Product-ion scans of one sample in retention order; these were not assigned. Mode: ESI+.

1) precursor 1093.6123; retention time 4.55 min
mz | Abund
199.106 | 11
227.102 | 19
344.180 | 100
345.182 | 14
455.261 | 9
583.321 | 27
584.323 | 12
926.495 | 37
927.494 | 15
1032.610 | 9

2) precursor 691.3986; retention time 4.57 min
mz | Abund
120.080 | 44
195.111 | 46
199.108 | 45
211.143 | 59
227.102 | 71
245.127 | 45
342.181 | 58
344.182 | 68
455.264 | 61
583.322 | 100

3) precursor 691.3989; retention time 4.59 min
mz | Abund
120.081 | 49
199.107 | 56
211.143 | 65
217.133 | 49
227.102 | 100
245.123 | 59
342.181 | 55
344.179 | 74
455.261 | 50
583.324 | 98

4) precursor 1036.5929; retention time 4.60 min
mz | Abund
227.101 | 20
247.126 | 9
326.170 | 11
344.181 | 100
345.186 | 14
455.263 | 11
583.322 | 24
584.320 | 12
926.492 | 25
927.490 | 15

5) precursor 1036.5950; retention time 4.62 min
mz | Abund
199.108 | 11
227.103 | 33
326.174 | 12
342.179 | 12
344.181 | 100
345.185 | 27
583.320 | 42
584.324 | 12
926.494 | 31
927.500 | 18

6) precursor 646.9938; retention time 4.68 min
mz | Abund
116.071 | 61
120.081 | 87
213.123 | 53
226.120 | 60
278.148 | 67
295.116 | 57
331.157 | 58
376.163 | 58
428.209 | 100
567.797 | 63

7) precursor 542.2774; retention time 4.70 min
mz | Abund
116.072 | 36
136.076 | 62
155.081 | 74
183.150 | 49
213.087 | 100
217.134 | 43
261.129 | 33
266.128 | 52
337.225 | 34
475.216 | 46

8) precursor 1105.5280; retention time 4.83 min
mz | Abund
244.132 | 7
326.208 | 5
358.108 | 5
360.199 | 6
430.227 | 6
948.472 | 5
965.431 | 5
1084.561 | 6
1102.751 | 6
1105.529 | 100

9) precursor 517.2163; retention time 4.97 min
mz | Abund
129.105 | 9
187.061 | 7
257.105 | 31
261.076 | 18
275.115 | 19
279.080 | 12
289.075 | 9
307.083 | 13
374.161 | 100
375.162 | 35

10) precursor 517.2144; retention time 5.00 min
mz | Abund
110.071 | 11
136.043 | 12
187.062 | 15
229.112 | 14
259.117 | 12
261.075 | 19
307.088 | 13
310.130 | 12
374.160 | 100
375.163 | 20

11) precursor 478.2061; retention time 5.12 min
mz | Abund
105.034 | 100
116.073 | 19
212.127 | 32
231.124 | 39
250.063 | 12
267.087 | 30
268.073 | 25
335.147 | 55
336.151 | 20
478.204 | 48

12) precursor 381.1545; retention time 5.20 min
mz | Abund
105.033 | 100
146.038 | 16
231.123 | 33
233.967 | 35
235.016 | 22
251.976 | 37
257.073 | 20
303.078 | 41
337.065 | 23
381.158 | 36

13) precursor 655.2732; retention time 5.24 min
mz | Abund
170.949 | 2
296.117 | 2
315.172 | 2
420.216 | 2
542.290 | 3
561.359 | 2
576.812 | 2
583.234 | 3
622.027 | 3
655.275 | 100

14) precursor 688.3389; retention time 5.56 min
mz | Abund
183.149 | 76
211.142 | 100
250.063 | 18
268.071 | 25
326.205 | 34
335.150 | 96
336.150 | 18
363.146 | 64
364.150 | 17
460.200 | 22

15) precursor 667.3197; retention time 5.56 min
mz | Abund
84.080 | 13
167.062 | 18
184.120 | 13
264.112 | 80
265.115 | 34
266.116 | 16
292.107 | 100
293.107 | 30
622.023 | 47
623.032 | 29

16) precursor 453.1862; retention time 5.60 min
mz | Abund
110.072 | 16
157.108 | 12
181.141 | 12
252.117 | 15
287.108 | 16
290.120 | 11
308.140 | 15
324.159 | 12
410.115 | 14
453.184 | 100

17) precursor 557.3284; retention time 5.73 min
mz | Abund
129.103 | 15
183.147 | 12
251.088 | 10
314.167 | 9
324.134 | 9
349.082 | 9
395.275 | 25
396.282 | 10
398.205 | 10
557.327 | 100

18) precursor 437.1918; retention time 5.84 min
mz | Abund
106.059 | 5
112.091 | 5
166.056 | 4
169.080 | 5
205.195 | 4
224.951 | 4
255.946 | 5
303.118 | 11
304.115 | 5
437.193 | 100

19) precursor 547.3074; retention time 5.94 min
mz | Abund
86.099 | 15
91.056 | 15
95.084 | 18
121.101 | 20
125.096 | 20
209.156 | 16
251.234 | 34
279.232 | 100
353.268 | 73
354.271 | 18

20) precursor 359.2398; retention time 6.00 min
mz | Abund
105.071 | 2
110.069 | 2
133.063 | 3
167.059 | 13
185.070 | 8
195.055 | 3
213.065 | 3
311.096 | 2
314.130 | 5
359.239 | 100

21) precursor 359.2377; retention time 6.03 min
mz | Abund
119.082 | 20
133.061 | 23
145.104 | 38
167.060 | 21
172.118 | 17
185.068 | 24
285.098 | 16
357.201 | 17
357.268 | 27
359.238 | 100

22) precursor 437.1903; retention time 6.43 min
mz | Abund
83.050 | 11
100.074 | 11
135.082 | 17
195.009 | 12
202.157 | 11
211.139 | 16
213.059 | 10
287.135 | 11
339.298 | 10
437.191 | 100

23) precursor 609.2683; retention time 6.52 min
mz | Abund
129.100 | 11
136.059 | 10
136.080 | 11
226.124 | 12
252.185 | 11
258.916 | 13
343.210 | 15
506.785 | 12
553.255 | 11
609.271 | 100

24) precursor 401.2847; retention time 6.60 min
mz | Abund
115.960 | 9
117.959 | 6
119.050 | 6
133.974 | 7
134.944 | 5
142.945 | 6
231.023 | 5
308.300 | 5
318.969 | 5
401.288 | 100

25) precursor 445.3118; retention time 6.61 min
mz | Abund
133.064 | 18
197.121 | 9
214.123 | 9
231.122 | 10
245.117 | 9
270.129 | 10
286.109 | 9
333.161 | 9
365.143 | 12
445.313 | 100

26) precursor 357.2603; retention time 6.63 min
mz | Abund
145.106 | 11
152.978 | 12
163.023 | 14
171.048 | 12
182.127 | 13
228.139 | 11
296.862 | 12
326.921 | 12
355.288 | 12
357.261 | 100

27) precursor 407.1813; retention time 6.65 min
mz | Abund
82.026 | 11
105.068 | 12
120.047 | 30
140.074 | 14
149.093 | 11
174.094 | 11
192.103 | 13
209.113 | 12
215.067 | 16
407.182 | 100

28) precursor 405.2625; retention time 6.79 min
mz | Abund
95.060 | 55
133.065 | 100
159.052 | 52
170.097 | 60
195.067 | 59
207.147 | 54
209.937 | 63
273.163 | 53
279.231 | 53
343.095 | 60

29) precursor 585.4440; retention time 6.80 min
mz | Abund
96.043 | 17
126.053 | 42
144.065 | 100
145.070 | 29
181.156 | 22
304.227 | 22
322.240 | 31
323.235 | 19
352.243 | 17
558.015 | 39

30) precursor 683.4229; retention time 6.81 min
mz | Abund
96.045 | 16
126.055 | 30
144.065 | 100
311.228 | 13
322.236 | 40
323.239 | 10
352.249 | 19
370.256 | 34
585.444 | 20
586.452 | 12

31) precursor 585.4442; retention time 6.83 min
mz | Abund
126.055 | 23
144.066 | 100
145.066 | 21
304.228 | 23
322.237 | 86
323.244 | 17
352.245 | 30
370.257 | 31
558.014 | 41
585.438 | 21

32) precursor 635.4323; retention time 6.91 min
mz | Abund
177.021 | 3
249.167 | 3
277.159 | 3
277.222 | 3
337.101 | 3
365.131 | 4
495.436 | 3
546.296 | 3
561.910 | 3
635.431 | 100

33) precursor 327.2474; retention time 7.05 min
mz | Abund
98.079 | 39
149.023 | 62
150.024 | 46
159.128 | 33
168.097 | 57
195.134 | 58
201.101 | 33
312.320 | 39
325.180 | 43
325.209 | 100

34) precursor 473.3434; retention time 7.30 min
mz | Abund
116.076 | 5
121.012 | 5
149.132 | 7
173.134 | 11
186.083 | 5
254.155 | 5
321.088 | 5
385.266 | 5
407.805 | 5
473.342 | 100

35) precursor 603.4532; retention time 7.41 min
mz | Abund
96.045 | 18
144.067 | 20
292.222 | 19
301.140 | 22
310.238 | 13
322.239 | 18
327.227 | 100
328.231 | 14
370.255 | 17
585.454 | 12

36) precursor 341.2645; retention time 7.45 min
mz | Abund
86.094 | 12
158.036 | 10
226.121 | 11
251.103 | 10
260.039 | 11
285.188 | 11
299.200 | 13
301.141 | 10
321.274 | 11
341.265 | 100

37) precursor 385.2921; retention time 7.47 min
mz | Abund
90.878 | 9
159.017 | 10
162.103 | 10
164.868 | 10
206.107 | 9
327.068 | 11
327.231 | 14
332.232 | 11
383.289 | 11
385.290 | 100

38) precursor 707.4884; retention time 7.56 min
mz | Abund
85.106 | 6
121.064 | 9
184.072 | 13
322.246 | 7
327.232 | 7
501.145 | 6
563.494 | 6
564.509 | 6
565.517 | 9
707.489 | 100

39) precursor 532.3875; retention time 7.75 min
mz | Abund
117.091 | 14
229.063 | 18
243.077 | 13
247.110 | 15
247.206 | 20
321.236 | 18
346.146 | 14
359.000 | 14
409.164 | 17
532.384 | 100

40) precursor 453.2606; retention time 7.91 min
mz | Abund
103.057 | 14
135.997 | 13
144.085 | 17
170.977 | 12
215.153 | 12
221.063 | 14
255.968 | 13
305.024 | 12
451.236 | 19
453.255 | 100

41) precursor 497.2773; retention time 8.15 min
mz | Abund
152.108 | 7
168.040 | 6
211.100 | 7
223.056 | 6
295.132 | 7
333.232 | 12
441.217 | 30
442.219 | 9
495.287 | 8
497.277 | 100

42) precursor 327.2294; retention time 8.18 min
mz | Abund
67.946 | 11
109.104 | 16
125.111 | 12
159.113 | 11
181.165 | 11
187.110 | 12
219.214 | 15
281.198 | 12
325.211 | 15
327.229 | 100

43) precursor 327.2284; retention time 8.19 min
mz | Abund
91.056 | 17
93.072 | 16
97.102 | 12
119.078 | 13
127.113 | 13
165.116 | 13
171.998 | 14
284.068 | 13
285.145 | 13
327.226 | 100

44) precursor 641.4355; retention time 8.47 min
mz | Abund
115.071 | 11
233.169 | 10
315.221 | 13
327.226 | 16
377.120 | 10
389.247 | 16
447.298 | 13
505.330 | 10
633.299 | 11
641.432 | 100

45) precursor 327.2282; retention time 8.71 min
mz | Abund
93.068 | 12
108.095 | 13
112.087 | 13
121.099 | 11
122.106 | 13
144.066 | 11
146.113 | 11
182.102 | 12
233.234 | 13
327.226 | 100

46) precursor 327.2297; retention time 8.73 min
mz | Abund
85.101 | 16
95.050 | 14
95.087 | 12
158.081 | 12
168.066 | 14
203.139 | 11
215.203 | 12
284.025 | 12
284.299 | 30
327.228 | 100

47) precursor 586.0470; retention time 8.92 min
mz | Abund
219.107 | 12
253.079 | 12
301.146 | 21
393.970 | 26
413.977 | 15
475.994 | 21
477.005 | 16
558.011 | 100
583.540 | 26
586.047 | 27

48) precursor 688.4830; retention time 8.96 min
mz | Abund
117.091 | 20
175.134 | 21
313.198 | 17
389.249 | 48
505.341 | 16
506.325 | 21
549.477 | 16
550.489 | 17
551.497 | 100
679.461 | 19

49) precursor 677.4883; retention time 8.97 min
mz | Abund
85.105 | 20
115.075 | 30
117.090 | 51
149.134 | 23
225.224 | 32
351.246 | 23
535.466 | 80
536.476 | 87
537.487 | 100
538.488 | 34

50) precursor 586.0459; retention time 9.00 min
mz | Abund
191.959 | 10
273.123 | 11
393.975 | 12
439.120 | 11
475.105 | 12
475.998 | 22
495.998 | 14
558.014 | 100
559.016 | 24
586.045 | 28

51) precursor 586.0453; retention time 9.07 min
mz | Abund
150.005 | 12
229.156 | 14
301.148 | 21
328.208 | 10
393.971 | 19
413.979 | 10
482.377 | 11
558.013 | 100
559.017 | 16
586.048 | 22

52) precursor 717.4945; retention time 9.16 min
mz | Abund
117.089 | 44
195.002 | 100
313.196 | 19
447.294 | 23
523.470 | 19
524.466 | 18
549.483 | 19
575.499 | 19
577.516 | 85
578.515 | 35

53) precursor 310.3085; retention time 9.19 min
mz | Abund
93.070 | 14
98.058 | 12
109.106 | 14
124.035 | 11
142.120 | 12
205.193 | 12
245.883 | 11
254.868 | 13
271.270 | 12
310.309 | 100

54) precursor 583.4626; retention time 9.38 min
mz | Abund
147.959 | 11
190.121 | 10
331.953 | 13
393.962 | 16
413.978 | 11
455.981 | 17
475.993 | 26
558.015 | 100
559.016 | 18
580.347 | 12

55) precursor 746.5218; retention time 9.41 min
mz | Abund
117.091 | 37
175.131 | 50
184.072 | 40
195.001 | 100
233.175 | 45
389.248 | 49
390.249 | 41
505.334 | 56
563.372 | 53
621.415 | 61

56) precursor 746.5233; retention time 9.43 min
mz | Abund
117.091 | 70
175.133 | 96
195.005 | 100
233.173 | 46
389.251 | 71
447.290 | 96
505.331 | 79
563.376 | 52
621.415 | 57
737.497 | 48

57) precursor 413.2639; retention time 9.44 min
mz | Abund
95.083 | 10
116.114 | 7
119.087 | 9
173.128 | 7
189.013 | 25
301.143 | 46
302.139 | 10
410.473 | 17
411.468 | 10
413.262 | 100

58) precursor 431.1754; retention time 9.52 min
mz | Abund
108.095 | 4
114.096 | 3
133.061 | 3
198.987 | 3
299.161 | 3
367.260 | 3
401.126 | 3
415.146 | 10
416.147 | 11
431.176 | 100

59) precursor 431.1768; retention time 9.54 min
mz | Abund
153.122 | 7
163.154 | 6
174.139 | 7
178.996 | 10
230.083 | 7
246.110 | 7
273.011 | 6
273.160 | 7
429.315 | 11
431.176 | 100

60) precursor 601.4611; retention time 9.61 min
mz | Abund
89.064 | 2
190.908 | 3
283.117 | 1
302.142 | 1
327.222 | 2
356.086 | 1
556.667 | 1
558.011 | 2
599.403 | 2
601.462 | 100

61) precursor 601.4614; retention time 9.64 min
mz | Abund
85.064 | 4
89.060 | 4
90.978 | 5
148.051 | 4
331.210 | 4
337.104 | 4
351.268 | 4
441.050 | 4
554.984 | 4
601.462 | 100

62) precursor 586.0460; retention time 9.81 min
mz | Abund
193.113 | 11
393.968 | 12
413.985 | 9
455.990 | 18
456.988 | 18
469.359 | 9
477.002 | 10
558.013 | 100
559.017 | 29
586.045 | 23

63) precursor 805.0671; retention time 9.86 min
mz | Abund
115.076 | 46
117.090 | 48
175.131 | 100
233.175 | 52
389.250 | 52
447.293 | 64
505.330 | 65
506.336 | 39
563.376 | 67
679.467 | 48

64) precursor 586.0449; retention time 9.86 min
mz | Abund
104.009 | 10
260.173 | 11
393.969 | 16
413.973 | 13
455.984 | 17
456.049 | 16
475.996 | 12
558.013 | 100
559.021 | 13
586.047 | 43

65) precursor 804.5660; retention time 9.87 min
mz | Abund
117.091 | 96
157.105 | 55
175.132 | 87
233.173 | 67
389.249 | 88
447.292 | 100
505.332 | 58
563.370 | 50
621.423 | 56
737.506 | 47

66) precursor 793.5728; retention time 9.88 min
mz | Abund
87.043 | 61
108.086 | 95
115.075 | 60
117.091 | 100
137.107 | 54
157.120 | 36
175.132 | 44
233.173 | 56
313.275 | 42
367.269 | 39

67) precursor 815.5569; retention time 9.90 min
mz | Abund
118.093 | 10
135.121 | 10
175.132 | 15
311.257 | 18
353.305 | 18
447.289 | 14
563.380 | 10
589.514 | 13
737.488 | 11
815.554 | 100

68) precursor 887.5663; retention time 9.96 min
mz | Abund
98.101 | 2
112.120 | 4
135.126 | 3
195.000 | 3
197.001 | 2
209.226 | 3
369.264 | 3
388.270 | 4
389.284 | 4
887.566 | 100

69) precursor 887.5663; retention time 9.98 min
mz | Abund
111.120 | 2
117.093 | 2
128.042 | 2
207.227 | 2
299.263 | 2
370.272 | 3
387.271 | 2
388.278 | 2
726.515 | 2
887.566 | 100

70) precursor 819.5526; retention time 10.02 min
mz | Abund
108.085 | 5
115.077 | 5
117.092 | 11
319.225 | 7
523.317 | 7
524.326 | 5
537.298 | 10
816.062 | 5
816.531 | 5
819.557 | 100

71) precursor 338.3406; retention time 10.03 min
mz | Abund
81.071 | 13
85.994 | 12
86.033 | 16
95.087 | 22
107.084 | 18
109.101 | 14
175.116 | 15
236.083 | 14
284.285 | 20
338.340 | 100

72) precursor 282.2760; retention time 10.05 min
mz | Abund
81.071 | 51
93.070 | 51
105.072 | 59
119.086 | 78
136.087 | 55
143.087 | 65
150.029 | 100
159.077 | 60
197.134 | 52
201.050 | 51

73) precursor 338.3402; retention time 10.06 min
mz | Abund
88.078 | 15
93.068 | 14
97.103 | 14
109.102 | 29
114.092 | 14
127.102 | 14
128.130 | 15
259.199 | 16
319.256 | 13
338.338 | 100

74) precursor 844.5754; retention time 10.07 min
mz | Abund
99.081 | 14
115.074 | 11
175.133 | 9
313.197 | 12
505.326 | 9
563.381 | 15
621.423 | 12
680.471 | 16
737.497 | 14
844.576 | 100

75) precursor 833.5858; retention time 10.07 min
mz | Abund
117.090 | 100
175.133 | 91
233.174 | 60
331.207 | 43
389.249 | 41
447.289 | 59
505.335 | 60
563.379 | 56
621.413 | 42
795.546 | 52

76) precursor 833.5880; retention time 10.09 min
mz | Abund
115.075 | 71
117.091 | 84
175.134 | 94
186.123 | 57
233.174 | 59
291.217 | 64
389.250 | 64
505.338 | 100
563.376 | 67
679.452 | 68

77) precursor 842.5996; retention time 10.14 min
mz | Abund
117.089 | 100
157.119 | 71
175.134 | 82
186.123 | 72
233.172 | 72
389.256 | 66
447.291 | 55
448.297 | 48
505.334 | 70
563.375 | 99

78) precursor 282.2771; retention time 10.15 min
mz | Abund
93.070 | 49
115.056 | 51
116.108 | 67
134.099 | 55
145.105 | 100
149.020 | 70
171.053 | 51
171.086 | 49
201.123 | 59
210.114 | 57

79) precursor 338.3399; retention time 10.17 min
mz | Abund
81.070 | 58
83.085 | 47
88.074 | 95
93.070 | 70
102.089 | 69
125.095 | 47
134.102 | 48
135.114 | 77
284.284 | 67
338.342 | 100

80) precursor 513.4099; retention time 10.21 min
mz | Abund
98.947 | 6
101.074 | 7
131.070 | 6
145.067 | 7
212.148 | 6
322.242 | 8
351.257 | 6
386.159 | 6
511.517 | 6
513.411 | 100

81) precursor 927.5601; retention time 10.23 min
mz | Abund
299.263 | 4
313.269 | 3
511.284 | 4
550.488 | 4
645.320 | 3
673.334 | 4
765.507 | 20
766.515 | 10
767.509 | 4
927.559 | 100

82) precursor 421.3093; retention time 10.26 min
mz | Abund
114.089 | 14
119.082 | 11
135.126 | 17
177.058 | 13
187.121 | 13
209.111 | 11
309.186 | 25
310.203 | 20
365.242 | 27
421.311 | 100

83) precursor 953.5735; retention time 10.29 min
mz | Abund
135.115 | 4
311.256 | 3
312.261 | 3
313.265 | 3
339.289 | 5
509.268 | 4
791.519 | 21
792.531 | 9
873.608 | 4
953.577 | 100

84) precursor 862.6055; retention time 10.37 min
mz | Abund
117.090 | 100
157.121 | 42
175.133 | 69
233.174 | 58
389.247 | 90
447.293 | 62
505.333 | 36
563.372 | 35
737.497 | 50
853.582 | 47

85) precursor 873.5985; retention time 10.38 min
mz | Abund
117.090 | 8
186.125 | 7
233.173 | 8
389.256 | 6
447.290 | 7
505.331 | 15
563.374 | 14
621.413 | 7
679.455 | 8
873.600 | 100

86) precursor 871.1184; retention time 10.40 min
mz | Abund
117.090 | 100
175.133 | 76
233.174 | 67
389.248 | 76
447.293 | 76
505.334 | 76
563.374 | 94
621.415 | 90
679.462 | 63
737.500 | 78

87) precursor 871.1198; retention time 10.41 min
mz | Abund
117.092 | 100
157.101 | 55
175.135 | 47
186.122 | 56
233.173 | 49
447.290 | 70
505.332 | 65
563.371 | 76
621.419 | 56
795.545 | 65

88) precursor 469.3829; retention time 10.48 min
mz | Abund
123.122 | 10
129.070 | 11
133.085 | 10
282.162 | 11
309.086 | 11
381.227 | 11
424.364 | 12
466.202 | 11
467.537 | 19
469.388 | 100

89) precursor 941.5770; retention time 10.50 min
mz | Abund
299.257 | 4
325.274 | 4
339.289 | 4
497.266 | 4
564.502 | 3
673.338 | 5
779.523 | 25
780.522 | 13
781.533 | 5
941.579 | 100

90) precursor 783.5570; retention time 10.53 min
mz | Abund
97.103 | 9
121.102 | 7
251.235 | 9
265.252 | 17
325.272 | 100
326.277 | 31
339.289 | 100
340.292 | 32
589.516 | 59
590.522 | 25

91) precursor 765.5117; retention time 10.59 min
mz | Abund
311.258 | 5
483.256 | 5
495.286 | 5
509.266 | 8
511.286 | 9
523.282 | 4
575.503 | 5
589.482 | 9
763.533 | 23
765.510 | 100

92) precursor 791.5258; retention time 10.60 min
mz | Abund
217.029 | 3
311.249 | 5
312.254 | 3
509.270 | 14
510.275 | 3
523.286 | 3
537.303 | 11
615.497 | 8
616.495 | 7
791.525 | 100

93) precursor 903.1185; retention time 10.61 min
mz | Abund
117.091 | 11
175.134 | 10
389.249 | 12
447.289 | 15
505.333 | 11
621.420 | 12
737.495 | 16
795.542 | 12
901.608 | 16
903.120 | 100

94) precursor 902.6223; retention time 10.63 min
mz | Abund
115.073 | 12
117.093 | 16
175.131 | 13
244.165 | 12
389.246 | 10
563.372 | 12
621.413 | 10
679.455 | 11
737.502 | 11
902.620 | 100

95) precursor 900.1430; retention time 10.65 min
mz | Abund
117.091 | 100
157.106 | 43
175.133 | 55
215.146 | 56
389.249 | 54
447.290 | 52
505.334 | 87
563.373 | 62
621.421 | 94
679.452 | 71

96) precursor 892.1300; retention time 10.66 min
mz | Abund
117.090 | 77
175.132 | 100
233.173 | 73
331.207 | 57
389.252 | 82
505.334 | 74
563.375 | 73
679.454 | 58
737.496 | 50
853.582 | 40

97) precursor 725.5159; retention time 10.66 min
mz | Abund
115.037 | 8
199.116 | 6
243.083 | 6
403.171 | 6
483.288 | 28
525.474 | 7
537.477 | 6
550.490 | 7
685.436 | 8
725.517 | 100

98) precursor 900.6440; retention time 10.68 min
mz | Abund
117.091 | 100
186.122 | 40
233.174 | 37
389.250 | 53
447.291 | 77
505.333 | 45
564.376 | 32
621.416 | 54
679.460 | 66
795.546 | 52

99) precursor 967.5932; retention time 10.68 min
mz | Abund
83.094 | 5
118.095 | 5
353.301 | 7
354.305 | 7
360.018 | 5
509.263 | 8
713.366 | 6
805.541 | 21
806.544 | 14
967.595 | 100

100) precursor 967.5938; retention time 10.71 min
mz | Abund
155.106 | 9
308.206 | 8
355.311 | 8
805.541 | 21
805.624 | 8
805.678 | 8
806.534 | 11
806.575 | 15
903.146 | 8
967.593 | 100

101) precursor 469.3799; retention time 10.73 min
mz | Abund
182.074 | 7
183.057 | 7
246.151 | 7
268.912 | 7
287.178 | 13
289.119 | 7
337.164 | 7
339.181 | 7
467.539 | 12
469.387 | 100

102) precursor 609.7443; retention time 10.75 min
mz | Abund
310.311 | 22
313.273 | 24
389.255 | 27
409.258 | 29
447.289 | 22
468.285 | 19
505.334 | 37
543.174 | 19
591.537 | 21
609.743 | 100

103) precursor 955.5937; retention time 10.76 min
mz | Abund
123.120 | 3
186.124 | 3
266.249 | 4
314.274 | 4
511.286 | 3
512.302 | 3
699.352 | 3
793.538 | 21
794.548 | 7
955.596 | 100

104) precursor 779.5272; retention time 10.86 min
mz | Abund
325.267 | 6
339.289 | 11
495.286 | 7
497.270 | 14
511.286 | 7
512.292 | 5
537.298 | 9
603.482 | 6
777.545 | 46
779.525 | 100

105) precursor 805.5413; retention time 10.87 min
mz | Abund
195.148 | 5
508.004 | 5
509.362 | 5
523.285 | 17
537.297 | 7
538.303 | 8
629.512 | 5
630.514 | 7
802.481 | 6
805.539 | 100

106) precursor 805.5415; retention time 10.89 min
mz | Abund
177.118 | 3
495.280 | 4
523.282 | 23
524.287 | 4
537.305 | 14
538.313 | 4
629.516 | 6
630.519 | 5
802.515 | 4
805.541 | 100

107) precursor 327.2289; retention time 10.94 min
mz | Abund
194.867 | 16
215.888 | 23
217.882 | 14
220.868 | 14
228.894 | 17
230.872 | 16
233.899 | 19
238.881 | 14
325.213 | 19
327.228 | 100

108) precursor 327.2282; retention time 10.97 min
mz | Abund
115.964 | 21
215.890 | 31
230.867 | 23
232.866 | 21
233.899 | 61
235.896 | 32
243.886 | 30
244.882 | 20
263.889 | 21
327.228 | 100

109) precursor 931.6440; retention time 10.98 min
mz | Abund
157.103 | 10
186.125 | 9
233.174 | 12
447.293 | 12
505.330 | 11
563.372 | 8
679.462 | 10
738.507 | 8
795.552 | 9
931.645 | 100

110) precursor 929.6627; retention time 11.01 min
mz | Abund
117.092 | 100
175.132 | 58
186.124 | 74
215.146 | 60
447.290 | 68
505.329 | 59
563.372 | 46
621.417 | 62
679.453 | 56
737.501 | 66

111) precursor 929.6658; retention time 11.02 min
mz | Abund
87.043 | 92
117.092 | 79
175.133 | 81
186.125 | 100
389.250 | 66
505.333 | 87
563.374 | 60
621.414 | 85
679.462 | 53
737.499 | 59

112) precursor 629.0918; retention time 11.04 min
mz | Abund
273.163 | 12
313.193 | 13
371.238 | 17
380.746 | 16
447.292 | 18
448.296 | 12
467.309 | 21
505.333 | 13
621.420 | 22
629.090 | 100

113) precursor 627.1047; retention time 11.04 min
mz | Abund
117.092 | 100
233.176 | 76
313.200 | 49
380.256 | 69
389.248 | 79
409.776 | 72
447.287 | 59
496.344 | 65
505.331 | 85
624.038 | 70

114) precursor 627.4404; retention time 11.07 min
mz | Abund
115.961 | 31
117.093 | 42
177.119 | 30
327.292 | 31
328.232 | 31
389.245 | 34
505.336 | 27
624.031 | 100
624.384 | 37
625.028 | 41

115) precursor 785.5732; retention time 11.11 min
mz | Abund
266.252 | 10
313.275 | 31
314.277 | 11
327.288 | 100
328.290 | 26
339.291 | 72
340.287 | 29
353.304 | 14
591.531 | 35
592.536 | 16

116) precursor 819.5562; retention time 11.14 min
mz | Abund
160.032 | 12
215.057 | 11
239.236 | 12
301.214 | 14
313.267 | 11
331.182 | 10
414.221 | 12
533.264 | 10
537.304 | 18
819.556 | 100

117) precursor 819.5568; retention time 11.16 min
mz | Abund
233.036 | 10
339.283 | 10
340.293 | 10
353.194 | 13
361.324 | 10
537.309 | 20
538.302 | 17
555.290 | 11
644.517 | 12
819.554 | 100

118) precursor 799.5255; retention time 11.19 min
mz | Abund
121.106 | 16
163.149 | 24
251.236 | 15
313.276 | 35
325.269 | 26
339.289 | 100
340.292 | 28
483.229 | 19
487.309 | 17
545.227 | 15

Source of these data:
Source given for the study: environmental samples
Mass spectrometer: maXis
Preparation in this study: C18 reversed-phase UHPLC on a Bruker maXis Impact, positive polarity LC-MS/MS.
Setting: cave
Material: bacterial isolate
Data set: Cave Bacteria Metabolic Profiling
Keywords: Cave Bacteria
MassIVE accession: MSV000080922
